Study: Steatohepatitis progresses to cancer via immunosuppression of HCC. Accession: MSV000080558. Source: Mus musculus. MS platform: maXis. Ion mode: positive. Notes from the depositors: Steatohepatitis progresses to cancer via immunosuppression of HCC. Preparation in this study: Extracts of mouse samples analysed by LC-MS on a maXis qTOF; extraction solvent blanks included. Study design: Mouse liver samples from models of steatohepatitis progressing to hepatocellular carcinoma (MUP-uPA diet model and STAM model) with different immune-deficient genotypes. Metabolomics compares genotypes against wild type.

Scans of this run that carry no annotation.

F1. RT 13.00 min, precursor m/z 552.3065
m/z	RelativeIntensity
122.0976	5
142.9384	100
160.9455	6
164.0762	5
164.1465	5
165.0909	6
191.9016	5
252.2561	6
253.1105	6
266.2811	6
280.2607	7
284.8149	5
287.1372	6
298.3334	5
311.1895	6
327.1986	5
355.0283	5
425.3384	5
431.3650	8
441.3638	5
511.2764	41
512.2927	9
529.3156	11
549.4731	9
549.5415	6
549.8438	6
550.5661	7
550.6269	10

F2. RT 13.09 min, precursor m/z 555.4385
m/z	RelativeIntensity
142.9382	28
170.1167	2
176.0577	3
251.2366	4
252.2653	4
253.1209	3
264.2631	3
271.2790	3
276.1323	10
277.2153	2
284.8172	2
285.0116	2
285.8080	2
367.9510	4
385.3893	3
404.7407	2
452.3658	2
509.1087	3
511.2869	16
512.2795	3
513.3115	3
529.2962	3
536.5060	5
537.5127	4
538.5177	7
553.4085	3
553.8442	6
555.4380	100

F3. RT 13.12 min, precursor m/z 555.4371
m/z	RelativeIntensity
124.0828	3
142.9366	32
153.9802	5
186.8960	3
187.0703	4
233.2241	4
267.2875	5
275.1223	4
277.1473	5
282.2740	4
284.2932	5
302.3058	6
317.2868	3
324.7990	5
385.7523	3
452.3557	7
511.2733	11
512.2847	7
514.2892	4
529.2914	6
536.3130	4
538.5416	10
539.5331	5
544.2839	4
552.5408	3
553.3818	8
553.4497	10
555.4393	100

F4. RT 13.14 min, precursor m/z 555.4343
m/z	RelativeIntensity
95.0843	9
121.1036	6
130.0861	9
142.9371	49
144.9341	10
187.1418	6
211.0099	6
218.1602	12
254.2522	11
266.2862	14
276.1244	8
284.3013	6
352.8093	5
371.1065	7
416.3527	6
452.3664	6
457.7862	7
459.3795	6
511.2791	24
512.2833	8
529.2916	9
536.4998	7
537.4901	6
538.5150	11
539.5217	9
553.3609	6
553.4383	12
555.4387	100

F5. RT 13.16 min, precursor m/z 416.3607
m/z	RelativeIntensity
80.9457	7
111.1156	6
148.0486	6
150.0658	18
151.0732	31
153.0549	3
153.0848	5
191.0957	6
248.8529	5
269.0677	8
359.2972	4
369.7901	5
377.0869	5
414.2776	3
414.3282	15
414.3950	7
416.3589	100

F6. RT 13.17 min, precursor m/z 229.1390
m/z	RelativeIntensity
119.9772	16
129.9747	9
148.9529	7
149.0695	8
162.9830	8
163.9583	10
184.8875	24
185.8942	10
190.0934	9
190.1163	8
200.1116	9
229.1376	100

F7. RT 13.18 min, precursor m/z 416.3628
m/z	RelativeIntensity
80.9489	11
147.1075	5
150.0669	16
151.0746	50
152.0763	11
163.0753	4
177.0880	5
187.1084	7
191.0392	4
191.1062	18
205.1177	4
207.1303	5
247.0442	4
289.0840	6
296.2270	2
333.0774	4
347.2311	6
361.3036	3
370.8950	4
380.4125	4
394.3399	4
401.2064	4
414.2849	4
416.3649	100

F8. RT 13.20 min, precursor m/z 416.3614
m/z	RelativeIntensity
80.9475	16
83.0849	8
90.9742	15
121.0651	12
137.0966	8
149.0969	18
150.0660	45
151.0759	78
152.0778	16
153.0773	8
165.1227	7
177.0844	7
177.1287	8
190.8985	7
190.9291	7
191.1038	29
200.0358	10
205.1227	8
216.1007	11
216.1252	18
233.1497	7
284.8087	8
339.2613	12
380.0206	11
397.3869	11
413.3808	10
414.3326	11
416.3608	100

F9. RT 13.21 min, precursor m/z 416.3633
m/z	RelativeIntensity
80.9515	21
82.9457	10
122.0678	10
123.0891	15
139.1136	7
150.0672	8
151.0473	9
151.0747	64
152.0784	33
163.1129	12
177.0950	7
191.1017	20
192.1147	25
201.0491	10
221.1297	11
287.1252	12
293.1343	9
305.2434	9
342.7606	5
377.0031	7
379.1920	8
383.3091	9
397.3544	7
414.2849	7
414.3163	9
416.3654	100

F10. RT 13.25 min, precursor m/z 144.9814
m/z	RelativeIntensity
100.1151	6
104.0464	4
117.9792	4
121.9648	100
123.9485	3
131.9616	19
144.9797	55

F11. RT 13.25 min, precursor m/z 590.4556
m/z	RelativeIntensity
93.0700	2
142.9386	7
166.1324	3
188.1071	9
202.1162	4
217.1422	3
281.1046	3
284.8033	3
286.2142	4
292.2350	2
293.2788	4
294.1570	3
295.1266	3
308.1136	3
310.1429	4
312.6758	3
426.3456	4
428.3021	4
464.5247	3
511.2975	6
529.2875	3
546.4006	6
561.3606	3
574.4253	16
575.4239	3
587.4459	4
587.5555	7
590.4551	100

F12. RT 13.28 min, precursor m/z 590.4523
m/z	RelativeIntensity
142.9384	23
175.0842	5
187.1049	5
188.1059	11
189.1186	6
202.1225	9
206.0783	6
216.1354	7
228.1389	4
286.2193	9
327.3389	5
353.2453	6
374.3364	4
392.2165	5
392.2430	6
428.3093	4
511.2798	4
512.2798	8
522.0042	6
530.4020	4
547.4021	5
562.4323	5
574.4234	33
575.4240	8
576.4393	7
587.5469	21
588.5518	21
590.4576	100

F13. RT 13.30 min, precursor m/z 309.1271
m/z	RelativeIntensity
121.1004	7
126.9642	7
133.0714	9
155.0209	8
175.0330	8
309.1277	100

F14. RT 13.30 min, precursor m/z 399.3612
m/z	RelativeIntensity
90.9781	5
95.0845	6
97.0697	14
109.0659	21
121.0992	6
135.1155	6
137.0945	7
159.1148	12
163.1454	6
166.9851	6
181.0446	8
184.8868	12
217.1467	5
227.1774	6
231.1691	7
258.1171	7
259.0784	7
267.1208	5
270.9581	6
284.8165	18
335.1365	6
336.8611	6
338.8307	6
352.8028	9
370.7043	9
380.3142	7
397.3111	10
399.3565	100

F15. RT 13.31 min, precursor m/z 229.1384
m/z	RelativeIntensity
120.9816	4
129.9720	4
142.9880	4
149.0701	4
154.0651	8
160.9961	3
163.9586	5
184.8855	20
187.1077	3
187.1342	4
188.9080	4
188.9785	3
200.0907	3
229.1393	100

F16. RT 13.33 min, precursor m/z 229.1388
m/z	RelativeIntensity
90.9788	3
121.9736	5
132.0487	6
144.9872	3
145.9532	6
158.9619	3
160.9642	3
162.9709	4
163.0013	7
163.9638	10
174.0901	5
181.9783	7
184.8877	12
185.1452	5
186.9785	5
189.1136	3
191.1207	2
213.1146	3
229.1391	100

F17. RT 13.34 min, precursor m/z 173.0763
m/z	RelativeIntensity
130.0597	23
173.0768	100

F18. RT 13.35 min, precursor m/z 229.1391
m/z	RelativeIntensity
119.9751	4
120.9708	5
127.0312	5
138.1176	7
141.9816	5
145.9545	5
148.0848	4
163.9689	6
165.9636	5
172.0839	5
173.0683	6
182.8967	4
184.8841	9
185.8875	7
186.9837	6
187.1197	6
188.1186	5
214.0894	5
229.1408	100

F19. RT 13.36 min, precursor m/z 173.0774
m/z	RelativeIntensity
130.0604	19
133.9309	9
151.9436	8
154.0687	5
156.0655	9
173.0743	100

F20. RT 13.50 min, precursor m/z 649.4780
m/z	RelativeIntensity
161.0301	7
164.9228	11
167.0828	5
175.0371	6
204.1879	6
225.1624	8
232.9078	10
264.8466	5
285.2412	5
346.2426	6
402.1430	5
428.2987	7
468.3556	6
565.5284	5
592.5185	7
624.9449	5
628.7639	10
629.0889	5
629.4301	7
629.7570	5
630.4903	9
646.4394	14
646.6349	6
646.9213	7
647.4371	20
647.5260	12
647.7789	5
649.4804	100

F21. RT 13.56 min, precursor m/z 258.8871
m/z	RelativeIntensity
90.9784	100
98.0705	8
148.0875	8
175.1259	8
189.0573	15
190.9014	10
237.2251	11
240.1117	11
245.1500	12

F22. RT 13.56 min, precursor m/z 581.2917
m/z	RelativeIntensity
80.9477	5
164.9216	21
171.9922	3
173.9583	3
190.8931	4
202.1197	3
210.0090	3
210.9225	4
219.1394	3
229.1584	4
241.2626	6
246.8998	3
262.2584	3
268.2898	3
280.9515	4
282.3099	9
286.1974	3
326.2274	5
329.1118	4
352.4090	7
378.9016	3
452.3607	100
453.3684	13
454.3730	3
494.4055	4
578.4534	6
579.2785	4
581.2894	32

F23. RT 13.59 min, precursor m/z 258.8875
m/z	RelativeIntensity
90.9774	100
104.0069	11
105.0709	10
105.9813	9
126.9615	8
208.9039	6
212.0772	8
219.0987	9
238.8747	4
243.1340	5
256.8842	7
257.2695	8

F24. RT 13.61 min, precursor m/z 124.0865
m/z	RelativeIntensity
107.0581	1
124.0863	100

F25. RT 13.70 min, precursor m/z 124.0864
m/z	RelativeIntensity
103.0942	1
124.0862	100

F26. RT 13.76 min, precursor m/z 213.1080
m/z	RelativeIntensity
130.0829	11
145.0382	7
153.0762	10
197.1109	9
213.1116	100

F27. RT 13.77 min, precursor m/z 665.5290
m/z	RelativeIntensity
82.9427	2
124.0873	3
137.1302	2
158.9688	2
166.8908	2
188.9240	3
216.9225	2
228.1009	2
258.1873	2
277.0653	3
283.1471	2
311.7089	2
348.1249	2
357.2759	2
363.2749	2
382.3816	2
452.7227	2
492.9106	2
523.4366	3
523.4728	5
580.3334	2
588.3958	2
662.1290	2
662.4404	6
662.5115	9
663.4404	10
663.5056	5
665.5317	100

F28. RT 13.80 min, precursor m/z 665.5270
m/z	RelativeIntensity
90.9764	4
95.0862	3
176.0340	4
226.9469	4
298.9636	3
301.7122	2
327.3327	2
330.7934	3
332.1727	2
343.0176	3
363.2416	3
424.8181	3
447.3627	2
454.9899	3
496.1967	3
521.1437	4
523.4687	4
525.4841	3
547.8641	5
606.5325	3
612.4585	4
646.5199	4
662.4323	3
662.5084	3
662.7812	5
663.4226	12
663.4971	7
665.5320	100

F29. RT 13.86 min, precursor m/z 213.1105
m/z	RelativeIntensity
86.1006	12
143.0768	8
147.0960	9
195.1241	11
213.1127	100

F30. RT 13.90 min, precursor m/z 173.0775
m/z	RelativeIntensity
126.9671	11
173.0768	100

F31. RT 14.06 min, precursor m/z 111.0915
m/z	RelativeIntensity
88.0071	100
106.0143	76

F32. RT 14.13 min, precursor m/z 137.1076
m/z	RelativeIntensity
97.1158	7
137.1069	100

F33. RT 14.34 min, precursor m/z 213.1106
m/z	RelativeIntensity
85.1022	10
130.0880	12
131.0433	14
213.1110	100

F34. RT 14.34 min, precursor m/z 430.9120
m/z	RelativeIntensity
90.9753	11
165.0934	7
175.1059	8
184.8882	15
211.0825	8
217.9933	8
218.9173	8
226.9501	100
228.9451	5
234.8869	10
242.8420	10
260.0801	9
272.9640	17
296.9929	8
361.2441	17
362.9366	17
364.1877	12
392.3104	5
425.9981	9
428.2975	9
428.3427	7
429.2289	17
429.3157	25
429.3679	28

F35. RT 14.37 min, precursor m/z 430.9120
m/z	RelativeIntensity
90.9774	12
102.1325	13
136.0500	8
165.0841	10
166.0929	7
175.1446	7
184.8876	18
193.0431	12
219.1386	8
226.9510	100
227.9544	12
228.9532	10
236.9704	10
262.9366	7
269.8664	9
294.9331	12
296.0135	10
364.8756	14
407.1869	8
428.2947	8
429.3076	8
429.3721	21

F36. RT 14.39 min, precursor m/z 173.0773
m/z	RelativeIntensity
125.0928	7
126.1219	7
130.0612	7
173.0778	100

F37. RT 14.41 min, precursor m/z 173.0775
m/z	RelativeIntensity
101.0715	13
130.0519	13
173.0768	100

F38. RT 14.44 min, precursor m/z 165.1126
m/z	RelativeIntensity
80.9478	6
84.0405	10
119.9746	29
124.0887	26
125.0863	7
147.0903	6
148.0865	8
149.0782	8
150.0668	7
165.1111	100

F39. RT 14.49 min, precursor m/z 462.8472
m/z	RelativeIntensity
90.9755	29
155.0717	11
158.9640	30
170.0237	6
175.0007	5
226.9477	100
250.1082	6
267.0941	5
332.8991	5
346.7824	6
347.1760	7
352.7915	6
460.1969	6
461.2274	9
461.2651	3

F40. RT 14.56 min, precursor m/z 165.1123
m/z	RelativeIntensity
83.0597	18
84.0545	10
111.0661	8
119.9715	4
124.0852	30
125.0791	7
147.0900	12
148.0803	12
149.0625	8
149.0959	6
165.1106	100

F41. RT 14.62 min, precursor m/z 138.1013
m/z	RelativeIntensity
82.0659	12
97.0770	6
98.0705	7
119.9540	5
123.0776	5
138.1003	100

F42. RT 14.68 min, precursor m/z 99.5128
m/z	RelativeIntensity
79.0025	11
88.0051	40
88.9961	4
97.0105	100
98.0079	16

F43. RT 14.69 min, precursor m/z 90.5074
m/z	RelativeIntensity
74.9384	3
79.0004	7
83.9958	3
87.0048	9
88.0052	100
89.0024	3

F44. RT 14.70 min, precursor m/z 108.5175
m/z	RelativeIntensity
87.0040	20
92.9485	9
94.9424	8
96.0094	9
97.0101	42
98.0130	100
99.0125	15
103.9537	6
106.0166	37

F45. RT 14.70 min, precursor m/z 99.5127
m/z	RelativeIntensity
74.9380	6
76.9345	3
78.9998	6
87.0039	4
88.0052	54
89.0025	5
92.9494	5
96.0101	4
97.0098	100
98.0072	26

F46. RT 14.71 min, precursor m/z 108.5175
m/z	RelativeIntensity
78.0010	13
79.0003	11
85.9464	13
86.0067	51
87.0042	56
88.9991	14
89.9510	11
95.0302	14
96.0089	33
97.0071	10
97.9510	10
98.0152	100
98.9498	9
99.0135	24
100.0229	6
106.0171	33

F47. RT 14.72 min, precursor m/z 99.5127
m/z	RelativeIntensity
74.9382	5
79.9978	3
87.0053	20
88.0047	37
89.0012	7
90.9478	5
91.0063	3
91.1155	3
95.8894	3
96.0095	13
97.0106	100
98.0078	27

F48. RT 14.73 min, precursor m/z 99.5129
m/z	RelativeIntensity
74.9395	5
77.9741	2
78.0007	4
86.9495	3
87.0052	100
88.0050	30
89.0021	3
90.0094	4
92.9999	2
96.0096	90
97.0100	73
97.0339	3
98.0077	20

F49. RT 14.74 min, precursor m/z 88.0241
m/z	RelativeIntensity
77.9997	32
86.0075	100

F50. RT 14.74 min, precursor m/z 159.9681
m/z	RelativeIntensity
84.9593	6
90.9489	11
94.9426	4
97.9688	57
113.9648	24
114.0854	7
114.9726	12
115.9720	5
116.9730	12
117.9623	7
117.9779	6
118.9397	5
131.9745	31
132.9555	6
133.9848	9
135.9678	11
137.9489	7
137.9798	6
139.9650	5
140.9328	6
141.9554	50
142.9583	11
143.9635	5
146.9614	7
148.9540	7
149.9860	6
156.9897	6
159.9673	100

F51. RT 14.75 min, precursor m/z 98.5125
m/z	RelativeIntensity
78.0019	13
83.0003	3
86.0064	4
87.0050	91
90.0090	3
90.9460	3
95.0122	6
96.0096	100
97.0107	15
